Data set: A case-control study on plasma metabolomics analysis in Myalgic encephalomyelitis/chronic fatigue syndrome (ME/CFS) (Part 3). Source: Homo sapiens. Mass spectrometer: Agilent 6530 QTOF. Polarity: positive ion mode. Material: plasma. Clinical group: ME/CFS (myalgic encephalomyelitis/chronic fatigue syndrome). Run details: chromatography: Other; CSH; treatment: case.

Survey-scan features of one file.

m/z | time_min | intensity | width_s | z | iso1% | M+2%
924.016 | 12.53 | 2.4e3 | 6 | - | - | -
146.070 | 12.54 | 2.8e3 | 42 | - | - | -
607.978 | 12.54 | 3.3e3 | 4 | - | - | -
160.085 | 12.54 | 2.3e3 | 8 | - | - | -
315.231 | 12.55 | 3.6e3 | 14 | - | - | -
300.286 | 12.55 | 2.9e3 | 9 | - | - | -
329.247 | 12.55 | 2.4e3 | 9 | - | - | -
502.824 | 12.56 | 2.5e3 | 5 | - | - | -
265.147 | 12.56 | 2.5e3 | 2 | - | - | -
266.242 | 12.56 | 2.4e3 | 7 | - | - | -
436.330 | 12.57 | 2.6e3 | 5 | - | - | -
752.565 | 12.58 | 4.1e3 | 50 | - | - | -
413.272 | 12.58 | 3.0e3 | 6 | - | - | -
535.911 | 12.59 | 7.1e3 | 52 | 1 | 46 | -
406.253 | 12.59 | 3.6e3 | 12 | - | - | -
408.242 | 12.59 | 3.1e3 | 5 | - | - | -
578.945 | 12.59 | 3.0e3 | 4 | - | - | -
134.139 | 12.59 | 2.5e3 | 2 | - | - | -
419.312 | 12.60 | 2.7e3 | 5 | - | - | -
534.905 | 12.60 | 2.4e3 | 3 | - | - | -
122.057 | 12.61 | 9.3e3 | 3 | - | - | -
269.252 | 12.61 | 3.8e3 | 8 | - | - | -
532.901 | 12.62 | 8.8e3 | 50 | - | - | -
508.862 | 12.62 | 3.6e3 | 21 | - | - | -
592.956 | 12.63 | 7.2e3 | 42 | 1 | 41 | -
606.973 | 12.63 | 6.7e3 | 21 | 1 | 39 | -
545.935 | 12.63 | 3.4e3 | 11 | - | - | -
408.154 | 12.63 | 2.6e3 | 3 | - | - | -
195.220 | 12.63 | 2.6e3 | 3 | - | - | -
507.427 | 12.63 | 2.6e3 | 4 | - | - | -
283.175 | 12.63 | 2.5e3 | 4 | - | - | -
140.902 | 12.64 | 3.2e3 | 2 | - | - | -
522.595 | 12.64 | 3.0e3 | 3 | - | - | -
196.863 | 12.64 | 2.3e3 | 8 | - | - | -
559.949 | 12.64 | 1.0e4 | 3 | 1 | 36 | -
368.423 | 12.64 | 9.8e3 | 4 | - | - | -
332.329 | 12.64 | 8.2e3 | 3 | - | - | -
134.100 | 12.64 | 7.5e3 | 3 | - | - | -
153.137 | 12.64 | 6.9e3 | 14 | - | - | -
235.237 | 12.64 | 5.4e3 | 3 | - | - | -
263.268 | 12.64 | 4.4e3 | 3 | - | - | -
247.165 | 12.64 | 3.9e3 | 2 | - | - | -
284.329 | 12.64 | 3.7e3 | 3 | - | - | -
312.361 | 12.64 | 2.7e3 | 2 | - | - | -
576.965 | 12.64 | 2.4e3 | 5 | - | - | -
388.257 | 12.65 | 8.0e3 | 2 | - | - | -
150.091 | 12.65 | 7.8e3 | 2 | - | - | -
217.104 | 12.65 | 5.9e3 | 3 | - | - | -
136.071 | 12.65 | 4.1e3 | 5 | - | - | -
413.266 | 12.65 | 3.6e3 | 5 | - | - | -
178.120 | 12.66 | 7.8e3 | 8 | - | - | -
411.185 | 12.66 | 4.3e3 | 2 | - | - | -
317.113 | 12.66 | 3.9e3 | 3 | - | - | -
216.921 | 12.66 | 3.9e3 | 3 | - | - | -
226.950 | 12.66 | 3.6e3 | 3 | - | - | -
258.102 | 12.67 | 8.5e3 | 3 | 1 | 27 | -
214.089 | 12.67 | 7.3e3 | 4 | - | - | -
122.054 | 12.67 | 7.2e3 | 2 | - | - | -
302.145 | 12.67 | 5.1e3 | 4 | - | - | -
539.909 | 12.67 | 2.5e3 | 5 | - | - | -
138.126 | 12.68 | 6.6e3 | 33 | - | - | -
205.190 | 12.68 | 3.6e3 | 7 | - | - | -
154.126 | 12.68 | 3.2e3 | 3 | - | - | -
218.118 | 12.68 | 3.0e3 | 3 | - | - | -
338.092 | 12.69 | 9.2e3 | 20 | - | - | -
138.127 | 12.69 | 5.5e3 | 4 | - | - | -
411.180 | 12.69 | 4.0e3 | 4 | - | - | -
275.274 | 12.69 | 3.4e3 | 8 | - | - | -
267.247 | 12.69 | 3.0e3 | 4 | - | - | -
352.108 | 12.70 | 3.6e3 | 24 | - | - | -
205.186 | 12.70 | 2.7e3 | 11 | - | - | -
218.122 | 12.71 | 3.7e3 | 6 | - | - | -
367.270 | 12.71 | 3.0e3 | 4 | - | - | -
352.249 | 12.71 | 2.4e3 | 4 | - | - | -
165.112 | 12.73 | 5.0e3 | 33 | - | - | -
255.233 | 12.73 | 4.4e3 | 6 | - | - | -
219.204 | 12.73 | 2.9e3 | 7 | - | - | -
303.307 | 12.74 | 4.0e3 | 9 | - | - | -
283.261 | 12.74 | 3.4e3 | 11 | - | - | -
224.129 | 12.75 | 3.7e3 | 15 | - | - | -
256.173 | 12.75 | 2.6e3 | 5 | - | - | -
301.288 | 12.77 | 2.4e3 | 3 | - | - | -
157.114 | 12.78 | 2.6e3 | 5 | - | - | -
214.090 | 12.79 | 4.9e3 | 25 | - | - | -
368.424 | 12.79 | 2.9e3 | 6 | - | - | -
237.172 | 12.79 | 2.7e3 | 3 | - | - | -
550.625 | 12.79 | 3.7e3 | 8 | 1 | 57 | -
130.100 | 12.80 | 4.2e3 | 4 | - | - | -
467.251 | 12.82 | 2.2e3 | 15 | - | - | -
125.094 | 12.83 | 7.4e3 | 4 | - | - | -
419.313 | 12.84 | 2.7e3 | 6 | - | - | -
565.943 | 12.84 | 3.1e3 | 8 | - | - | -
140.074 | 12.84 | 3.0e3 | 6 | - | - | -
256.173 | 12.84 | 3.0e3 | 13 | - | - | -
173.075 | 12.84 | 2.7e3 | 14 | - | - | -
380.282 | 12.84 | 2.4e3 | 6 | - | - | -
924.023 | 12.85 | 3.5e3 | 13 | - | - | -
189.057 | 12.85 | 2.8e3 | 11 | - | - | -
136.073 | 12.85 | 2.8e3 | 21 | - | - | -
173.914 | 12.85 | 2.3e3 | 4 | - | - | -
